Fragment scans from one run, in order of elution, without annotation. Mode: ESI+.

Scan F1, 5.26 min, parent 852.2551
vs [50-100%]:
616.178	852.251
m [4-15%]:
540.470	557.163	575.496	664.464	723.544	833.577
w [0-4%]:
724.537

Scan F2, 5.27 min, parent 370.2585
vs [50-100%]:
370.260
s [15-50%]:
162.946	262.254	361.254
m [4-15%]:
118.921	195.037	227.129

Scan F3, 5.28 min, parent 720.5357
vs [50-100%]:
720.535
s [15-50%]:
518.489	690.991
m [4-15%]:
184.078	500.481	616.183	616.215	657.518
w [0-4%]:
558.524	579.539	605.562	713.464	713.504

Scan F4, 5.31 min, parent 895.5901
vs [50-100%]:
701.558
s [15-50%]:
184.071	895.587

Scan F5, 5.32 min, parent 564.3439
vs [50-100%]:
219.175	564.346
s [15-50%]:
260.164	346.175
m [4-15%]:
195.035	203.145	346.204
w [0-4%]:
217.163	371.060

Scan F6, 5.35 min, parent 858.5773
vs [50-100%]:
858.570
m [4-15%]:
673.527
w [0-4%]:
59.063	59.071	184.071	195.035	237.084	621.336	664.160	664.332	797.469	798.471	799.509	800.521	800.565	840.594

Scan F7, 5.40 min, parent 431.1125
vs [50-100%]:
195.035	237.082
s [15-50%]:
116.969
m [4-15%]:
167.071	431.109

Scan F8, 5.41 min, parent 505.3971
vs [50-100%]:
59.063	209.083	445.371
s [15-50%]:
59.072	165.086	167.068	195.036	311.281	427.013	427.360
m [4-15%]:
167.079	445.344

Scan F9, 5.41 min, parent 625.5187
vs [50-100%]:
195.036	625.518
m [4-15%]:
116.968	339.288
w [0-4%]:
431.353

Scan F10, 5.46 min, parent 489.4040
vs [50-100%]:
489.405
s [15-50%]:
59.064
m [4-15%]:
59.075	165.090	195.040	295.212	431.356
w [0-4%]:
166.094	181.069	237.079

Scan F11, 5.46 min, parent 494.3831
vs [50-100%]:
453.392	494.386
s [15-50%]:
435.381
m [4-15%]:
139.059	210.082	453.325	453.432	476.372

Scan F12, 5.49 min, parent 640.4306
vs [50-100%]:
195.037	640.428
s [15-50%]:
165.093	429.365
m [4-15%]:
116.969	446.404	623.306	623.333

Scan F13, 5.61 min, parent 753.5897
vs [50-100%]:
753.585
s [15-50%]:
184.073	570.459	694.451
w [0-4%]:
146.982	547.481	548.479	569.450	693.443	735.593	751.160

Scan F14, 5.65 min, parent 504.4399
vs [50-100%]:
427.358	444.378	445.369	504.438
s [15-50%]:
165.092	167.069	217.124	385.347	417.370	428.374	475.409	487.436
m [4-15%]:
57.078	205.126	403.355	417.384	428.354	432.356	444.406	445.391	446.361	487.408

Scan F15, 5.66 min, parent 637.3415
vs [50-100%]:
637.340
s [15-50%]:
353.189
m [4-15%]:
229.097	285.160	297.125	367.208	431.174
w [0-4%]:
83.050	159.098	173.034	215.142	223.043	241.062	267.149	279.117	281.128	323.171	323.196	335.178	385.217	431.146	579.166	581.245

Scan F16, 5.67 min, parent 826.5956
vs [50-100%]:
826.593
s [15-50%]:
184.074	808.582
m [4-15%]:
643.469	767.459
w [0-4%]:
632.176	823.931

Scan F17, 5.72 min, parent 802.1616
vs [50-100%]:
219.175
s [15-50%]:
784.532
m [4-15%]:
203.144	220.178	728.489	772.023	785.549

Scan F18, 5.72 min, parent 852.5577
vs [50-100%]:
852.552
s [15-50%]:
669.486	793.478
w [0-4%]:
616.177	647.506	834.599

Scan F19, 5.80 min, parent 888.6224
vs [50-100%]:
830.569
s [15-50%]:
888.623
m [4-15%]:
184.073

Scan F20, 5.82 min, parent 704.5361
vs [50-100%]:
184.074
s [15-50%]:
185.076
m [4-15%]:
125.000	686.566	702.345

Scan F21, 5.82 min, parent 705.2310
vs [50-100%]:
184.074
s [15-50%]:
185.076
m [4-15%]:
125.000

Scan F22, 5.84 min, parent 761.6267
vs [50-100%]:
703.574
s [15-50%]:
184.073

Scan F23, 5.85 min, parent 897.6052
vs [50-100%]:
703.573
s [15-50%]:
184.073	897.602
m [4-15%]:
806.567

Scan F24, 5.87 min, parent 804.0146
vs [50-100%]:
184.074
s [15-50%]:
745.551
m [4-15%]:
125.000	745.593	782.566	783.567	786.547

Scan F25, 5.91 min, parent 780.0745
vs [50-100%]:
184.073	780.065
m [4-15%]:
660.006

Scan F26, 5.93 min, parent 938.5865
vs [50-100%]:
744.553
s [15-50%]:
880.577	938.577
m [4-15%]:
184.073

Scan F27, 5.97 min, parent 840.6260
vs [50-100%]:
782.568
s [15-50%]:
184.074	655.567
m [4-15%]:
563.541	627.536

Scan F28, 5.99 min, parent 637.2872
vs [50-100%]:
637.288
m [4-15%]:
498.145	557.164	616.172
w [0-4%]:
147.119	313.101	442.987	449.129	497.131	497.141	498.172	618.989	635.275

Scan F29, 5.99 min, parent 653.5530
vs [50-100%]:
653.548
s [15-50%]:
369.353
m [4-15%]:
638.458
w [0-4%]:
119.092	121.103	195.027	199.168	369.393	387.193	638.481	638.501	638.529

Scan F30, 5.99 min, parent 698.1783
vs [50-100%]:
638.156	698.177
s [15-50%]:
521.137	594.169
m [4-15%]:
656.159	656.182

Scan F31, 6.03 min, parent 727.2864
vs [50-100%]:
544.504	668.497
s [15-50%]:
184.095	668.524

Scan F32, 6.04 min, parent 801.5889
vs [50-100%]:
801.583
m [4-15%]:
184.074	219.175	618.522	742.509
w [0-4%]:
184.091	742.555	784.504

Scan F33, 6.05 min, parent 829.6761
vs [50-100%]:
646.489	770.482
m [4-15%]:
184.074	624.508	645.485	769.476	826.920

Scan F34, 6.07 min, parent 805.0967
vs [50-100%]:
184.073
m [4-15%]:
784.562

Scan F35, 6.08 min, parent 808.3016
vs [50-100%]:
184.073
s [15-50%]:
185.076	806.564
m [4-15%]:
125.001	614.180

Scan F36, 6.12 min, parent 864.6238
vs [50-100%]:
806.570
s [15-50%]:
864.622
m [4-15%]:
184.074

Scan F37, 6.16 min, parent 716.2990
vs [50-100%]:
184.074
s [15-50%]:
575.505
m [4-15%]:
125.005

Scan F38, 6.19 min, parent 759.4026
vs [50-100%]:
184.074
s [15-50%]:
185.076
m [4-15%]:
125.000	757.164

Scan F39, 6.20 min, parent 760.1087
vs [50-100%]:
184.074
s [15-50%]:
185.077
m [4-15%]:
125.001

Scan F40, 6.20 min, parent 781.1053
vs [50-100%]:
184.074	597.482
s [15-50%]:
125.002	185.079	575.507	721.471
m [4-15%]:
146.984	576.510	721.453	721.500	759.564

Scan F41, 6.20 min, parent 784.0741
vs [50-100%]:
184.074
s [15-50%]:
185.077
m [4-15%]:
125.000

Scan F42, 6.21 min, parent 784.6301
vs [50-100%]:
184.074
s [15-50%]:
185.077
m [4-15%]:
125.000	186.078	782.081

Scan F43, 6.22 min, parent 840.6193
vs [50-100%]:
782.571
s [15-50%]:
184.075	840.624
m [4-15%]:
655.570

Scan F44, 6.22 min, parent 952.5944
vs [50-100%]:
758.570
s [15-50%]:
952.597
m [4-15%]:
184.074

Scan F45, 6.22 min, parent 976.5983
vs [50-100%]:
782.570
s [15-50%]:
976.592
m [4-15%]:
184.073

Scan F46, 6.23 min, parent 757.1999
vs [50-100%]:
184.072
m [4-15%]:
575.549	616.934

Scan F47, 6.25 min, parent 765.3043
vs [50-100%]:
623.503	624.505
m [4-15%]:
624.542

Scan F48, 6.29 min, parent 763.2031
vs [50-100%]:
184.075	186.081
s [15-50%]:
185.075	621.487	658.978
m [4-15%]:
185.088

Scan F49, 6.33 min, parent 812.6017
vs [50-100%]:
627.534	812.598
m [4-15%]:
184.073	185.076	341.306
w [0-4%]:
186.078

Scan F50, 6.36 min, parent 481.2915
vs [50-100%]:
327.294	463.279
s [15-50%]:
155.017
m [4-15%]:
85.103

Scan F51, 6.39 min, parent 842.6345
vs [50-100%]:
784.584
s [15-50%]:
184.074	842.631
m [4-15%]:
659.506	783.491

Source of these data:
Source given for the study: Homo sapiens/Rattus norvegicus
Study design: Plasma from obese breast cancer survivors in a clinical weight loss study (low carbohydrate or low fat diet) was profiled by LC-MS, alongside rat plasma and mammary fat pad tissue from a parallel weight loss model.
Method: QTOF positive mode
Data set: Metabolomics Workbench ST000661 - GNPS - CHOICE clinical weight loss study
